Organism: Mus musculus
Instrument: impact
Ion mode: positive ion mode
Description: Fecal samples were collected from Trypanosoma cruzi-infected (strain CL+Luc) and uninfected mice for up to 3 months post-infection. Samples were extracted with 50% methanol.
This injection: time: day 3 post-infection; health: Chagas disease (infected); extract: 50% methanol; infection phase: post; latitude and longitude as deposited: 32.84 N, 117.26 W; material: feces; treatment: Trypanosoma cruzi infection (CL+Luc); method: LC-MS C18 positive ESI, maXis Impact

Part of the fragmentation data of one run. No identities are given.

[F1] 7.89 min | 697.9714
'103.0457','129'; '108.0894','120'; '115.0785','156'
'116.0845','82'; '117.0955','477'; '131.0740','79'
'157.1087','179'; '157.1272','122'; '158.0776','105'
'175.1377','528'; '176.1383','109'; '207.1284','102'
'233.1777','222'; '291.2156','98'; '306.2782','81'
'331.2135','84'; '333.1539','91'; '367.1936','94'
'371.2430','83'; '389.2512','148'; '391.1960','133'
'447.2917','90'; '449.2350','236'; '507.2791','118'
'565.3231','178'; '671.9522','140'; '681.4188','90'
'682.3973','93'; '693.9597','245'; '694.4656','999'
'694.9603','518'; '695.4661','248'

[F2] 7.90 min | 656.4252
'87.0491','8'; '99.0825','9'; '103.0437','19'
'115.0815','12'; '117.0961','50'; '131.0737','13'
'147.0690','12'; '157.1064','10'; '157.1256','8'
'175.1363','32'; '186.1303','13'; '205.1113','9'
'233.1777','14'; '255.1543','8'; '303.1487','7'
'313.2015','16'; '331.2162','10'; '361.1875','7'
'389.2572','14'; '419.2267','28'; '447.2938','11'
'477.2658','9'; '535.3079','15'; '536.3162','9'
'593.3466','12'; '620.9219','8'; '627.4277','29'
'627.9316','14'; '651.3979','13'; '652.3935','7'
'653.4098','9'; '653.4426','10'; '656.4250','999'

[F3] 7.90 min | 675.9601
'79.0723','183'; '81.0366','290'; '99.0869','425'
'108.0906','242'; '115.0786','255'; '117.0957','999'
'157.1292','240'; '175.1385','447'; '191.0996','207'
'233.1767','636'; '271.1180','202'; '289.1299','178'
'313.2060','317'; '347.1708','385'; '371.2390','169'
'389.2482','207'; '405.2100','337'; '447.2982','379'
'463.2524','671'; '467.3125','167'; '521.2949','288'
'579.3358','383'; '580.3424','216'; '637.3710','623'
'642.9290','216'; '649.4384','385'; '649.9403','220'
'650.4275','176'; '672.4528','977'; '672.9538','506'
'673.4581','264'

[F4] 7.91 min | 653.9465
'87.0480','164'; '99.0858','401'; '103.0455','480'
'108.0904','277'; '115.0811','309'; '117.0953','999'
'157.1086','205'; '157.1259','233'; '172.0942','222'
'175.1364','615'; '176.1428','179'; '186.1288','175'
'205.1100','169'; '233.1765','589'; '255.1579','186'
'263.1528','220'; '291.2191','181'; '313.2007','218'
'331.2106','201'; '361.1744','216'; '362.1929','158'
'371.2424','156'; '389.2556','361'; '419.2293','450'
'477.2698','282'; '535.3136','179'; '593.3524','399'
'594.3599','205'; '627.4192','499'; '627.9276','393'
'650.4296','295'; '651.3813','399'; '652.3980','252'

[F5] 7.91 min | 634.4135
'103.0437','26'; '108.0920','11'; '115.0810','17'
'117.0947','56'; '131.0750','14'; '157.1257','17'
'175.1382','57'; '179.1027','12'; '186.1332','11'
'233.1781','13'; '255.1579','12'; '317.1610','11'
'337.2387','25'; '353.2251','13'; '375.1967','12'
'389.2500','16'; '433.2409','17'; '491.2818','12'
'549.3137','15'; '598.3950','19'; '598.8975','16'
'605.9188','13'; '607.3657','14'; '631.3995','20'
'631.4544','15'; '634.4106','999'

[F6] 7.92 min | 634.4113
'81.0381','10'; '87.0500','12'; '99.0851','12'
'103.0444','13'; '108.0893','12'; '115.0804','9'
'117.0956','33'; '157.1096','9'; '161.0878','9'
'175.1367','25'; '219.1236','9'; '233.1780','19'
'255.1614','13'; '313.2009','16'; '317.1581','10'
'331.2116','8'; '353.2376','12'; '375.2007','27'
'433.2427','14'; '447.2902','10'; '491.2812','11'
'505.3378','8'; '549.2576','9'; '549.3265','8'
'563.3820','10'; '598.4006','13'; '605.4088','15'
'606.4083','8'; '607.3640','19'; '608.3676','13'
'631.4029','14'; '631.4558','17'; '632.4075','14'
'632.4515','11'; '634.4105','999'

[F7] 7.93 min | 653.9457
'87.0481','167'; '99.0848','221'; '103.0445','644'
'108.0907','309'; '115.0817','329'; '117.0953','999'
'147.0715','175'; '157.1078','303'; '157.1254','359'
'175.1367','775'; '215.1479','175'; '233.1778','345'
'285.1348','183'; '313.2021','384'; '331.2144','335'
'361.1869','250'; '371.2403','199'; '389.2564','317'
'419.2302','311'; '477.2707','205'; '505.3281','193'
'535.3083','593'; '593.3545','372'; '594.3494','154'
'620.4043','272'; '627.4249','595'; '627.9190','300'
'628.4165','217'; '650.4343','384'; '650.9371','329'
'651.4128','620'; '652.4008','193'

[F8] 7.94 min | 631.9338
'87.0512','148'; '103.0438','209'; '108.0906','195'
'115.0815','139'; '117.0949','679'; '133.0916','212'
'137.1100','148'; '157.1059','152'; '175.1360','999'
'233.1778','373'; '255.1584','185'; '313.2011','255'
'331.2125','218'; '353.2239','148'; '371.2385','170'
'375.2006','416'; '389.2541','177'; '390.2566','148'
'433.2402','428'; '491.2829','205'; '549.3231','162'
'598.3980','168'; '605.4043','437'; '605.9080','196'
'606.4098','257'; '607.3694','164'; '628.4250','277'
'628.9324','196'; '629.4271','178'; '630.3687','327'

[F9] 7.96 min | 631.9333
'99.0867','343'; '103.0456','409'; '115.0816','174'
'117.0961','999'; '157.1072','218'; '157.1280','324'
'161.0844','254'; '175.1378','637'; '233.1789','366'
'313.2022','163'; '353.2297','300'; '375.1994','686'
'389.2557','459'; '433.2426','364'; '447.2876','195'
'491.2850','256'; '505.3379','180'; '549.3271','411'
'550.3238','233'; '605.4216','326'; '605.9091','343'
'607.3775','273'; '628.4268','417'; '628.9189','222'
'629.3776','184'; '629.4269','258'; '630.3847','269'

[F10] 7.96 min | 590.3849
'117.0956','83'; '131.0740','90'; '175.1352','44'
'247.1604','40'; '277.2166','49'; '313.1992','45'
'389.2545','49'; '403.2352','69'; '411.3644','64'
'412.3686','40'; '532.6880','70'; '533.0236','42'
'554.3778','369'; '554.8792','276'; '555.3836','60'
'587.4172','50'; '590.3838','999'

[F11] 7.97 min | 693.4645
'117.0956','85'; '131.0741','97'; '175.1378','74'
'449.2346','40'; '493.2975','44'; '656.4242','187'
'656.9235','94'; '689.9245','94'; '690.4307','251'
'691.4521','287'; '693.4581','999'

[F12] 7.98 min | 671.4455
'103.0432','57'; '117.0947','193'; '131.0734','74'
'132.0793','40'; '175.1359','107'; '313.1985','59'
'385.2266','47'; '521.3131','59'; '579.3372','45'
'634.4108','151'; '634.9149','64'; '635.4124','54'
'667.9170','87'; '668.4286','89'; '669.4128','43'
'671.4461','999'

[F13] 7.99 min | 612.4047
'87.0524','18'; '115.0793','40'; '117.0956','37'
'175.1398','34'; '279.2338','33'; '389.2522','19'
'447.2569','29'; '552.0361','20'; '563.3445','18'
'583.3945','57'; '583.8987','26'; '584.4025','21'
'610.6916','19'; '612.3964','999'

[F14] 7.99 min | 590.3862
'99.0843','54'; '117.0970','93'; '131.0749','93'
'532.6780','61'; '554.3751','548'; '554.8745','163'
'555.3824','129'; '587.4033','63'; '590.3848','999'

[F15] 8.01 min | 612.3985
'108.0926','18'; '117.0604','29'; '117.0959','36'
'157.1261','19'; '175.1384','27'; '233.1770','17'
'279.2336','32'; '291.2180','13'; '371.2383','15'
'389.2183','30'; '447.2571','22'; '447.2908','13'
'505.3011','17'; '506.2977','13'; '563.3415','17'
'583.3998','58'; '583.8991','24'; '584.4007','15'
'612.4001','999'

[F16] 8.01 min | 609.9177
'87.0476','358'; '117.0607','608'; '117.0965','579'
'147.1175','337'; '157.1229','333'; '165.0936','487'
'175.1356','770'; '279.2343','429'; '331.1775','462'
'389.2081','554'; '389.2513','495'; '447.2477','612'
'548.0247','591'; '552.0425','724'; '563.3426','470'
'583.4012','999'; '583.8914','745'; '584.3961','346'
'606.4210','379'; '607.0577','670'; '608.3566','416'

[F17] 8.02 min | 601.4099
'87.0488','56'; '117.0613','113'; '117.0949','116'
'157.1105','49'; '175.1353','45'; '215.1655','44'
'319.1997','201'; '325.2131','65'; '337.2076','999'
'338.2119','122'; '355.2206','136'; '356.2261','66'
'389.2531','72'; '447.2569','69'; '505.3007','62'
'547.3597','66'; '563.3339','43'; '598.8886','45'
'599.4330','88'

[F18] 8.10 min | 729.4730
'89.0651','10'; '99.0865','20'; '103.0444','10'
'115.0794','26'; '117.0949','75'; '157.1090','26'
'158.0797','24'; '175.1374','29'; '186.1303','30'
'215.1472','10'; '233.1772','39'; '235.1192','14'
'306.2865','13'; '313.2024','20'; '331.2086','15'
'333.1510','17'; '389.2119','11'; '389.2505','23'
'391.1949','20'; '447.2967','13'; '449.2399','25'
'507.2877','24'; '545.3651','9'; '565.3243','29'
'566.3221','11'; '621.4185','10'; '623.3627','24'
'681.4062','25'; '726.4847','9'; '727.3771','9'
'729.4719','999'

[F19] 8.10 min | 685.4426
'99.0847','14'; '101.1007','8'; '103.0446','14'
'115.0800','10'; '117.0953','63'; '131.0752','9'
'147.0712','8'; '157.1084','17'; '175.1366','30'
'186.1286','14'; '205.1128','15'; '233.1788','19'
'255.1606','7'; '263.1544','7'; '313.2036','18'
'314.2038','7'; '331.2188','12'; '361.1837','17'
'371.2444','10'; '389.2526','11'; '401.2142','8'
'419.2261','25'; '446.2889','8'; '447.2974','17'
'477.2708','28'; '478.2694','9'; '505.3321','8'
'535.3108','15'; '593.3541','18'; '651.3893','15'
'652.3935','12'; '656.4474','13'; '656.9399','10'
'683.4906','10'; '685.4449','999'

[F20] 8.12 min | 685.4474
'99.0850','11'; '103.0436','22'; '108.0906','15'
'115.0824','14'; '117.0948','50'; '131.0755','9'
'147.0697','13'; '157.1082','13'; '157.1255','14'
'175.1369','54'; '186.1282','21'; '205.1088','9'
'233.1771','17'; '303.1465','12'; '313.2010','19'
'331.2151','14'; '361.1844','17'; '371.2463','9'
'389.2520','24'; '419.2257','19'; '447.2953','16'
'477.2746','20'; '506.3248','9'; '535.3085','24'
'593.3571','37'; '594.3571','9'; '649.4497','9'
'651.3948','23'; '656.4496','15'; '656.9454','17'
'685.4460','999'

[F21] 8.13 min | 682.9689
'87.0479','134'; '99.0856','143'; '103.0434','300'
'108.0917','139'; '115.0801','297'; '117.0958','999'
'137.1110','182'; '147.0708','248'; '157.1237','197'
'166.1329','160'; '175.1375','639'; '186.1267','316'
'205.1110','218'; '215.1512','227'; '233.1787','498'
'303.1454','192'; '313.2050','306'; '361.1869','424'
'389.2540','360'; '419.2274','439'; '420.2286','134'
'447.2923','252'; '477.2674','407'; '478.2706','134'
'505.3390','236'; '535.3092','270'; '563.3829','126'
'594.3510','134'; '651.3971','318'; '656.4451','235'
'656.9415','172'; '679.4596','474'; '679.9517','162'
'680.4691','143'

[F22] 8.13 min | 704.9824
'87.0485','79'; '99.0848','119'; '103.0448','191'
'115.0815','203'; '117.0953','352'; '157.1083','81'
'157.1286','126'; '175.1362','326'; '184.0759','143'
'186.1285','303'; '233.1759','149'; '234.1814','82'
'291.2213','75'; '331.2127','131'; '347.1715','132'
'389.2544','204'; '405.2065','204'; '423.3233','126'
'447.2939','154'; '505.3295','114'; '521.2983','103'
'579.3423','143'; '637.3796','138'; '678.4507','230'
'678.9548','148'; '695.4306','101'; '696.4299','101'
'700.9686','129'; '701.4737','999'; '701.9792','369'
'702.4672','145'; '703.4152','86'; '703.4500','115'

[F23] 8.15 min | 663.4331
'87.0505','15'; '103.0435','17'; '115.0805','9'
'117.0943','36'; '131.0783','7'; '157.1073','9'
'157.1249','10'; '161.0849','8'; '175.1365','29'
'186.1256','17'; '233.1767','21'; '313.2015','14'
'375.2008','19'; '433.2434','27'; '434.2414','7'
'447.3035','11'; '491.2835','27'; '542.2635','7'
'549.3297','18'; '563.3801','8'; '607.3708','16'
'608.3596','7'; '634.4280','7'; '634.9260','11'
'635.4280','12'; '661.4554','17'; '663.4308','999'

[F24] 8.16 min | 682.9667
'99.0850','168'; '103.0444','277'; '117.0968','640'
'118.1006','118'; '147.0686','193'; '157.1288','132'
'159.1418','156'; '175.1366','440'; '176.1402','110'
'186.1273','173'; '205.1114','156'; '233.1783','215'
'291.2186','208'; '331.2156','149'; '361.1868','110'
'389.2561','207'; '419.2294','243'; '429.2827','110'
'447.2914','244'; '477.2692','196'; '505.3311','118'
'535.3052','218'; '545.3531','103'; '593.3466','246'
'625.7457','149'; '651.3895','337'; '652.3860','142'
'656.4440','168'; '656.9434','156'; '657.4380','154'
'679.4603','999'; '679.9576','411'; '680.4591','220'
'681.4221','110'

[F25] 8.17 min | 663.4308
'81.0380','12'; '99.0850','17'; '117.0951','65'
'157.1091','17'; '157.1275','30'; '175.1358','43'
'186.1261','15'; '215.1508','14'; '219.1249','9'
'233.1770','29'; '313.1958','10'; '331.2168','9'
'371.2440','11'; '375.2050','21'; '389.2544','22'
'431.2256','8'; '433.2452','31'; '491.2857','22'
'549.3242','21'; '607.3654','23'; '608.3680','14'
'634.4339','20'; '634.9304','17'; '660.4233','11'
'661.4562','24'; '663.4313','999'

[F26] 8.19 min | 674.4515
'99.0873','338'; '103.0427','284'; '115.0798','473'
'117.0942','633'; '131.0739','327'; '133.0900','338'
'157.1093','295'; '175.1377','892'; '213.1257','327'
'233.1744','331'; '361.1917','327'; '371.2439','384'
'389.2525','295'; '535.3084','284'; '637.4097','284'
'651.3883','288'; '670.9099','370'; '671.4153','999'
'671.9223','693'

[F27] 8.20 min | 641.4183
'117.0576','14'; '117.0963','70'; '131.0760','27'
'157.1250','19'; '175.1346','33'; '186.1232','14'
'233.1786','21'; '313.1995','15'; '331.2159','19'
'389.2159','41'; '447.2561','20'; '505.3035','28'
'563.3349','19'; '581.7289','31'; '612.4115','63'
'612.9215','44'; '613.4215','20'; '621.3845','21'
'639.3712','21'; '639.4395','16'; '641.4179','999'

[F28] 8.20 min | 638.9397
'115.0796','269'; '117.0962','922'; '157.1083','339'
'175.1380','999'; '233.1769','444'; '313.2063','573'
'389.2244','381'; '447.2552','311'; '505.2967','311'
'563.3535','332'; '581.3821','618'; '612.4160','828'
'612.9159','803'; '621.4183','286'; '635.3972','437'
'635.4336','681'; '635.9213','444'; '637.3945','276'

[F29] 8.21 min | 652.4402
'99.0847','535'; '103.0444','435'; '117.0952','999'
'331.2058','583'; '375.1999','445'; '433.2382','751'
'447.2902','425'; '477.2969','535'; '535.3461','511'
'549.3090','488'; '552.5372','468'; '593.3925','378'
'596.0505','545'; '607.3663','550'; '649.4158','904'
'649.8906','502'; '650.0746','879'; '650.4047','865'
'650.7504','497'

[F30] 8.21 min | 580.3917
'89.0647','339'; '117.0956','981'; '175.1347','689'
'186.1278','449'; '233.1792','587'; '313.2040','999'
'331.2153','376'; '389.2503','937'; '447.2985','518'
'448.2986','365'; '505.3293','383'; '539.3047','554'
'563.3657','310'; '577.3604','332'; '578.3466','394'
